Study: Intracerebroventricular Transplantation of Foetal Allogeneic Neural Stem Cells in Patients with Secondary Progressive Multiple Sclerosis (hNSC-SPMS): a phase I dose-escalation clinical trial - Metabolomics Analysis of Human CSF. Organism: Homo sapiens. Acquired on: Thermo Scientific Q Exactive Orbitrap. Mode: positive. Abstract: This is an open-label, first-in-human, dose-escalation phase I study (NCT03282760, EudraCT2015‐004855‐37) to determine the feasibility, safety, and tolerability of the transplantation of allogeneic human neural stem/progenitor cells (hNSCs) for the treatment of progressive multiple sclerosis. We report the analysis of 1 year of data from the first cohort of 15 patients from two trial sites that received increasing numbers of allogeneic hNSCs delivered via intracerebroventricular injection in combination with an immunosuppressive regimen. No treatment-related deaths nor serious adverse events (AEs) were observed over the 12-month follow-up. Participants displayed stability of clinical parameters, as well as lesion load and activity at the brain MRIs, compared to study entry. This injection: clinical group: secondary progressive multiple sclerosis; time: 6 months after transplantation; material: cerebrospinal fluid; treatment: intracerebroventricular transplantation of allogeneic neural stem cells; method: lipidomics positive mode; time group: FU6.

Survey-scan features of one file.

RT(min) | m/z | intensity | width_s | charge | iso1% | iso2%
3.00 | 179.077 | 7.8e4 | 78 | - | - | -
3.00 | 198.989 | 3.1e4 | 87 | - | - | -
3.00 | 260.081 | 3.0e4 | 53 | - | - | -
3.00 | 242.124 | 1.9e4 | 55 | - | - | -
3.00 | 204.052 | 1.4e4 | 16 | - | - | -
3.02 | 201.097 | 5.0e4 | 43 | - | - | -
3.02 | 158.049 | 4.9e4 | 47 | - | - | -
3.02 | 394.346 | 3.7e4 | 8 | - | - | -
3.02 | 195.054 | 3.6e4 | 59 | - | - | -
3.02 | 183.012 | 3.0e4 | 46 | - | - | -
3.04 | 205.111 | 2.2e5 | 44 | - | - | -
3.04 | 303.078 | 1.4e5 | 37 | - | - | -
3.04 | 301.045 | 8.1e4 | 34 | 1 | 22 | -
3.04 | 221.087 | 6.1e4 | 78 | - | - | -
3.04 | 247.114 | 4.6e4 | 43 | - | - | -
3.04 | 328.091 | 3.8e4 | 38 | - | - | -
3.04 | 319.092 | 3.1e4 | 25 | - | - | -
3.04 | 219.054 | 3.0e4 | 40 | - | - | -
3.04 | 282.014 | 2.6e4 | 34 | - | - | -
3.04 | 307.012 | 2.2e4 | 18 | - | - | -
3.04 | 317.022 | 2.1e4 | 34 | - | - | -
3.04 | 570.458 | 2.1e4 | 60 | - | - | -
3.04 | 284.083 | 2.0e4 | 20 | - | - | -
3.04 | 187.083 | 1.8e4 | 33 | - | - | -
3.04 | 326.025 | 1.5e4 | 16 | - | - | -
3.06 | 204.114 | 1.5e5 | 43 | - | - | -
3.06 | 319.055 | 9.6e4 | 38 | 1 | 19 | -
3.06 | 263.134 | 8.1e4 | 47 | - | - | -
3.06 | 202.129 | 2.8e4 | 43 | - | - | -
3.06 | 369.067 | 2.5e4 | 64 | - | - | -
3.06 | 261.031 | 1.9e4 | 18 | - | - | -
3.06 | 159.008 | 1.4e4 | 12 | - | - | -
3.06 | 286.044 | 1.3e4 | 9 | - | - | -
3.08 | 361.102 | 1.6e5 | 38 | 1 | 23 | -
3.08 | 265.168 | 1.0e5 | 50 | - | - | -
3.08 | 342.071 | 7.9e4 | 37 | 1 | 21 | -
3.08 | 383.048 | 5.1e4 | 43 | - | - | -
3.08 | 184.057 | 4.4e4 | 40 | - | - | -
3.08 | 368.071 | 2.9e4 | 77 | - | - | -
3.08 | 205.067 | 2.7e4 | 50 | - | - | -
3.08 | 277.008 | 2.5e4 | 34 | - | - | -
3.08 | 325.060 | 1.9e4 | 27 | - | - | -
3.08 | 331.107 | 1.7e4 | 29 | - | - | -
3.10 | 347.121 | 9.1e4 | 37 | 1 | 22 | -
3.10 | 303.114 | 4.5e4 | 35 | - | - | -
3.10 | 176.983 | 3.5e4 | 52 | - | - | -
3.10 | 200.997 | 3.2e4 | 60 | - | - | -
3.10 | 258.998 | 3.1e4 | 37 | - | - | -
3.10 | 300.024 | 2.8e4 | 33 | - | - | -
3.10 | 183.048 | 2.0e4 | 27 | - | - | -
3.10 | 389.151 | 1.8e4 | 17 | - | - | -
3.10 | 197.129 | 1.8e4 | 53 | - | - | -
3.10 | 156.033 | 1.6e4 | 16 | - | - | -
3.10 | 679.014 | 1.5e4 | 5 | - | - | -
3.13 | 199.001 | 7.7e4 | 55 | - | - | -
3.13 | 261.155 | 4.5e4 | 46 | - | - | -
3.13 | 304.079 | 4.0e4 | 35 | - | - | -
3.13 | 285.066 | 3.4e4 | 37 | - | - | -
3.13 | 261.120 | 3.0e4 | 73 | - | - | -
3.13 | 228.083 | 2.2e4 | 30 | - | - | -
3.13 | 246.144 | 2.0e4 | 30 | - | - | -
3.13 | 225.009 | 1.9e4 | 29 | - | - | -
3.13 | 182.066 | 1.5e4 | 25 | - | - | -
3.13 | 364.076 | 1.5e4 | 17 | - | - | -
3.15 | 216.091 | 3.7e4 | 51 | - | - | -
3.15 | 305.075 | 3.7e4 | 38 | - | - | -
3.15 | 139.988 | 3.1e4 | 52 | - | - | -
3.15 | 199.076 | 2.9e4 | 51 | - | - | -
3.15 | 265.143 | 2.2e4 | 113 | - | - | -
3.15 | 265.175 | 1.8e4 | 38 | - | - | -
3.17 | 200.096 | 3.2e4 | 48 | - | - | -
3.17 | 205.117 | 2.6e4 | 42 | - | - | -
3.17 | 201.108 | 2.4e4 | 39 | - | - | -
3.17 | 610.184 | 2.3e4 | 5 | - | - | -
3.17 | 614.572 | 2.1e4 | 5 | - | - | -
3.17 | 187.056 | 2.0e4 | 33 | - | - | -
3.17 | 206.114 | 2.0e4 | 34 | - | - | -
3.17 | 358.049 | 1.7e4 | 20 | - | - | -
3.17 | 220.028 | 1.4e4 | 13 | - | - | -
3.19 | 177.044 | 1.8e5 | 48 | - | - | -
3.19 | 346.126 | 1.2e5 | 37 | - | - | -
3.19 | 750.558 | 1.1e5 | 8 | 1 | 57 | -
3.19 | 263.145 | 1.0e5 | 46 | - | - | -
3.19 | 680.481 | 6.3e4 | 9 | 1 | 39 | -
3.19 | 235.122 | 5.7e4 | 47 | - | - | -
3.19 | 764.574 | 4.4e4 | 10 | 1 | 57 | -
3.19 | 199.039 | 3.9e4 | 46 | - | - | -
3.19 | 161.041 | 2.9e4 | 46 | - | - | -
3.19 | 140.986 | 2.8e4 | 51 | - | - | -
3.19 | 240.987 | 2.7e4 | 33 | - | - | -
3.19 | 348.099 | 2.5e4 | 30 | - | - | -
3.19 | 363.099 | 2.5e4 | 30 | - | - | -
3.19 | 568.566 | 2.0e4 | 7 | - | - | -
3.19 | 559.494 | 1.5e4 | 18 | - | - | -
3.21 | 218.070 | 1.1e5 | 57 | - | - | -
3.21 | 512.504 | 6.6e4 | 8 | - | - | -
3.21 | 907.260 | 4.7e4 | 7 | 1 | 74 | -
3.21 | 906.260 | 4.2e4 | 5 | - | - | -
3.21 | 948.287 | 4.2e4 | 5 | 1 | 76 | -
3.21 | 947.286 | 3.6e4 | 5 | - | - | -
3.21 | 241.123 | 3.2e4 | 44 | - | - | -
3.21 | 237.065 | 2.1e4 | 44 | - | - | -
3.21 | 222.093 | 2.0e4 | 26 | - | - | -
3.21 | 338.968 | 1.9e4 | 27 | - | - | -
3.24 | 550.629 | 1.1e5 | 8 | 1 | 40 | -
3.24 | 218.107 | 7.6e4 | 51 | - | - | -
3.24 | 218.032 | 4.0e4 | 51 | - | - | -
3.24 | 244.114 | 2.9e4 | 40 | - | - | -
3.24 | 266.145 | 2.4e4 | 44 | - | - | -
3.24 | 607.566 | 2.3e4 | 5 | - | - | -
3.24 | 361.077 | 2.2e4 | 34 | - | - | -
3.24 | 279.123 | 2.1e4 | 40 | - | - | -
3.24 | 361.042 | 1.8e4 | 23 | - | - | -
3.24 | 175.985 | 1.7e4 | 20 | - | - | -
3.24 | 269.069 | 1.6e4 | 7 | - | - | -
3.26 | 279.148 | 1.5e5 | 48 | 1 | 13 | -
3.26 | 1021.305 | 1.1e5 | 5 | 1 | 86 | 86
3.26 | 204.090 | 6.7e4 | 52 | - | - | -
3.26 | 219.065 | 4.3e4 | 44 | - | - | -
3.26 | 260.154 | 4.2e4 | 50 | - | - | -
3.26 | 303.052 | 3.7e4 | 37 | - | - | -
3.26 | 224.098 | 2.4e4 | 37 | - | - | -
3.26 | 266.172 | 2.2e4 | 40 | - | - | -
3.28 | 203.088 | 1.8e5 | 46 | - | - | -
3.28 | 980.278 | 1.3e5 | 5 | 1 | 98 | 86
3.28 | 219.030 | 9.4e4 | 54 | - | - | -
3.28 | 175.064 | 7.3e4 | 50 | - | - | -
3.28 | 237.101 | 6.9e4 | 60 | - | - | -
3.28 | 220.095 | 6.7e4 | 47 | - | - | -
3.28 | 177.080 | 5.5e4 | 50 | - | - | -
3.28 | 346.101 | 2.9e4 | 35 | - | - | -
3.28 | 279.112 | 2.7e4 | 44 | - | - | -
3.28 | 244.061 | 2.5e4 | 42 | - | - | -
3.28 | 258.138 | 2.3e4 | 40 | - | - | -
3.28 | 377.080 | 2.1e4 | 27 | - | - | -
3.28 | 221.135 | 2.0e4 | 31 | - | - | -
3.28 | 266.120 | 1.8e4 | 34 | - | - | -
3.28 | 198.080 | 1.7e4 | 16 | - | - | -
3.28 | 337.075 | 1.5e4 | 7 | - | - | -
3.30 | 540.535 | 8.0e4 | 9 | 1 | 42 | -
3.30 | 205.086 | 4.2e4 | 67 | - | - | -
3.30 | 551.504 | 2.8e4 | 5 | - | - | -
3.30 | 219.127 | 2.5e4 | 47 | - | - | -
3.30 | 217.075 | 1.9e4 | 29 | - | - | -
3.32 | 1096.325 | 1.7e5 | 5 | 1 | 86 | 60
3.32 | 1095.324 | 1.6e5 | 5 | - | - | -
3.32 | 1058.295 | 7.2e4 | 7 | - | - | -
3.32 | 217.111 | 2.9e4 | 40 | - | - | -
3.32 | 347.096 | 2.0e4 | 34 | - | - | -
3.32 | 337.058 | 1.9e4 | 22 | - | - | -
3.34 | 237.137 | 5.0e4 | 50 | - | - | -
3.34 | 321.080 | 3.2e4 | 39 | - | - | -
3.34 | 277.169 | 2.3e4 | 54 | - | - | -
3.34 | 202.067 | 1.9e4 | 81 | - | - | -
3.37 | 1169.342 | 1.9e5 | 5 | 1 | 109 | 109
3.37 | 345.100 | 7.7e4 | 39 | - | - | -
3.37 | 579.535 | 7.0e4 | 8 | 1 | 44 | -
3.37 | 614.572 | 5.1e4 | 8 | - | - | -
3.37 | 239.126 | 3.6e4 | 47 | - | - | -
3.37 | 601.487 | 3.2e4 | 24 | - | - | -
3.37 | 259.097 | 1.7e4 | 14 | - | - | -
3.37 | 180.045 | 1.6e4 | 7 | - | - | -
3.39 | 1243.361 | 1.5e5 | 5 | 1 | 121 | -
3.39 | 906.259 | 1.2e5 | 5 | - | - | -
3.39 | 908.258 | 8.5e4 | 5 | - | - | -
3.39 | 433.005 | 5.5e4 | 67 | - | - | -
3.39 | 568.566 | 5.2e4 | 5 | - | - | -
3.39 | 475.164 | 4.0e4 | 43 | - | - | -
3.39 | 221.099 | 3.9e4 | 50 | - | - | -
3.39 | 176.023 | 2.8e4 | 44 | - | - | -
3.39 | 321.053 | 1.8e4 | 34 | - | - | -
3.39 | 221.045 | 1.8e4 | 27 | - | - | -
3.39 | 496.340 | 1.7e4 | 8 | - | - | -
3.39 | 490.317 | 1.7e4 | 7 | - | - | -
3.41 | 1207.333 | 8.3e4 | 5 | - | - | -
3.41 | 656.582 | 4.0e4 | 5 | - | - | -
3.41 | 562.929 | 3.5e4 | 47 | - | - | -
3.41 | 279.184 | 2.9e4 | 42 | - | - | -
3.41 | 597.011 | 2.9e4 | 61 | - | - | -
3.41 | 694.987 | 2.5e4 | 54 | - | - | -
3.41 | 179.048 | 1.7e4 | 31 | - | - | -
3.43 | 1318.381 | 1.3e5 | 4 | 1 | 87 | 78
3.43 | 1021.304 | 1.3e5 | 5 | 1 | 102 | 88
3.43 | 607.566 | 5.0e4 | 7 | - | - | -
3.43 | 642.603 | 4.5e4 | 7 | - | - | -
3.43 | 203.063 | 3.1e4 | 44 | - | - | -
3.45 | 1095.323 | 2.0e5 | 5 | - | - | -
3.45 | 1392.400 | 9.3e4 | 5 | 1 | 104 | -
3.45 | 647.459 | 5.4e4 | 8 | - | - | -
3.45 | 738.591 | 2.6e4 | 14 | - | - | -
3.45 | 665.569 | 1.9e4 | 13 | - | - | -
3.50 | 1466.419 | 6.6e4 | 4 | 1 | 130 | -
3.50 | 363.157 | 4.9e4 | 63 | - | - | -
3.50 | 484.155 | 4.1e4 | 34 | - | - | -
3.50 | 239.076 | 3.5e4 | 30 | - | - | -
3.50 | 263.092 | 3.0e4 | 47 | - | - | -
3.50 | 424.217 | 2.7e4 | 119 | - | - | -
3.52 | 1243.360 | 1.9e5 | 5 | 1 | 109 | -
3.52 | 660.614 | 1.0e5 | 17 | 1 | 59 | -
3.52 | 530.982 | 7.3e4 | 51 | - | - | -
